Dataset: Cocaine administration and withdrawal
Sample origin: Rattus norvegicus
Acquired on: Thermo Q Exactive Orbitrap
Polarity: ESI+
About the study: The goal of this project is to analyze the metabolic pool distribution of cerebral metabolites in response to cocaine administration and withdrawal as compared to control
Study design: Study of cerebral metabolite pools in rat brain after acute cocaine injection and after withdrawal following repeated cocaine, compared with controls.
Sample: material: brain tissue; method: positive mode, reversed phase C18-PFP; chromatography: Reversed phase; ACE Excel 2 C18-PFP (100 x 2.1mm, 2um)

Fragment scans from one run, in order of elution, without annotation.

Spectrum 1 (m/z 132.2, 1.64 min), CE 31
[86.2, 1000]

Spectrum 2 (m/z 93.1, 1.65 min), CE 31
[57.2, 113]
[75.1, 1000]

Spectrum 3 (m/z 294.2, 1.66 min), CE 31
[276.2, 1000]

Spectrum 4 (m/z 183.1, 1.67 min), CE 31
[126.1, 51]
[134.2, 39]
[135.2, 87]
[136.1, 138]
[155.0, 1000]
[156.1, 70]
[164.0, 138]
[165.1, 107]

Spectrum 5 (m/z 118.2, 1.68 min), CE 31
[72.1, 1000]

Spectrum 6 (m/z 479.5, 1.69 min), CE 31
[155.1, 116]
[173.2, 242]
[182.1, 51]
[184.1, 46]
[201.0, 383]
[202.2, 46]
[257.4, 32]
[313.9, 46]
[355.2, 30]
[373.2, 68]
[376.2, 76]
[377.6, 40]
[399.2, 65]
[406.9, 41]
[412.8, 626]
[448.4, 62]
[449.8, 376]
[453.2, 237]
[454.0, 40]
[455.8, 163]
[456.4, 35]
[458.4, 52]
[460.4, 49]
[461.5, 52]
[462.4, 34]
[467.6, 1000]
[468.3, 223]
[469.0, 38]

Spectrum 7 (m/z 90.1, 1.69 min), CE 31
[57.1, 39]
[61.1, 250]
[62.0, 492]
[72.1, 1000]
[73.2, 44]

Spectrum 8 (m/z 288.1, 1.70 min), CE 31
[270.1, 1000]

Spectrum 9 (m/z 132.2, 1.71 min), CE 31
[86.1, 1000]

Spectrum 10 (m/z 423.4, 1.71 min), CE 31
[136.1, 468]
[137.3, 64]
[156.2, 99]
[207.1, 1000]
[208.2, 135]
[235.0, 810]
[236.1, 95]
[238.2, 35]
[271.2, 122]
[271.9, 33]
[280.3, 113]
[303.3, 38]
[336.0, 57]
[337.7, 35]
[348.1, 70]
[364.7, 103]
[378.2, 42]
[387.2, 35]
[404.1, 44]
[405.3, 306]
[406.1, 109]
[413.6, 53]

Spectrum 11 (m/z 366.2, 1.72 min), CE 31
[236.2, 1000]
[348.2, 81]

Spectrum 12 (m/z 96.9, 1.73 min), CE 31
[55.2, 380]
[67.1, 210]
[68.3, 55]
[69.2, 976]
[79.2, 1000]
[97.2, 63]

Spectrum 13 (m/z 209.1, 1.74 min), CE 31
[192.0, 1000]

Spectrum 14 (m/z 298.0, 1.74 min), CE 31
[152.2, 1000]

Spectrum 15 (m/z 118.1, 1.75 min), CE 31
[72.1, 1000]

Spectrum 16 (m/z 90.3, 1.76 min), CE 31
[59.5, 30]
[61.0, 137]
[62.0, 562]
[72.0, 1000]
[73.2, 55]

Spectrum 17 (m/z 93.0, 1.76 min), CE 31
[57.2, 109]
[61.2, 31]
[74.1, 51]
[75.2, 1000]
[76.8, 37]

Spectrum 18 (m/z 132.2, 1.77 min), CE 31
[86.2, 1000]

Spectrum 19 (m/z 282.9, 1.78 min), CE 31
[137.0, 1000]
[265.1, 36]
[266.0, 47]

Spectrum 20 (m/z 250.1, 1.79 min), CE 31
[136.1, 1000]
[137.1, 46]

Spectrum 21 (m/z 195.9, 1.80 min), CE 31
[70.1, 67]
[89.1, 191]
[133.1, 205]
[138.2, 59]
[151.1, 65]
[152.1, 33]
[154.1, 55]
[164.0, 1000]
[167.0, 39]
[177.1, 150]
[178.0, 310]
[179.1, 53]

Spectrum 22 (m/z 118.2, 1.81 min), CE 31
[72.1, 1000]

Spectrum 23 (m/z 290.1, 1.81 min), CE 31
[272.1, 1000]

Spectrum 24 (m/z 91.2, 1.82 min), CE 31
[59.1, 262]
[60.0, 123]
[62.5, 73]
[63.1, 307]
[72.2, 533]
[73.2, 1000]
[91.3, 252]

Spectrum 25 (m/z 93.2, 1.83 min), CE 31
[57.1, 182]
[75.1, 1000]

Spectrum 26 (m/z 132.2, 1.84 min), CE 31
[86.2, 1000]

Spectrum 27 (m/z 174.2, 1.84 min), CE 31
[127.2, 206]
[128.2, 1000]
[157.2, 35]

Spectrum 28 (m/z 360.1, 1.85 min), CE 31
[124.1, 31]
[180.1, 39]
[198.1, 1000]

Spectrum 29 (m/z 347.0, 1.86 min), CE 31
[128.2, 45]
[174.2, 1000]

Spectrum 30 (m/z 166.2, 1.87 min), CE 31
[120.1, 1000]
[149.1, 42]

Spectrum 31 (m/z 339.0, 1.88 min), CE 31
[120.1, 83]
[128.2, 41]
[166.1, 928]
[167.1, 31]
[173.1, 32]
[174.1, 1000]

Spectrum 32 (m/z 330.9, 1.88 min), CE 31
[120.1, 44]
[166.2, 1000]

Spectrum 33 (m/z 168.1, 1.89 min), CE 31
[120.2, 149]
[121.1, 1000]
[122.1, 31]

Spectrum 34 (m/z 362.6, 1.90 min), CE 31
[194.1, 31]
[197.1, 32]
[316.2, 70]
[344.1, 1000]
[345.2, 96]

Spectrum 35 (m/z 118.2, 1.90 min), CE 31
[72.1, 1000]

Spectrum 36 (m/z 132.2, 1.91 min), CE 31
[86.2, 1000]

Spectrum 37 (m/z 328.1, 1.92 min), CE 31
[310.2, 1000]

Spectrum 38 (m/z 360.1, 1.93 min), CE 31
[124.1, 43]
[180.1, 46]
[198.1, 1000]

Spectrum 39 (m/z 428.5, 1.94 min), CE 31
[347.7, 1000]

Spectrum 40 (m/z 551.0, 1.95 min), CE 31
[192.2, 51]
[196.1, 303]
[198.1, 60]
[330.1, 70]
[389.0, 1000]
[533.1, 39]
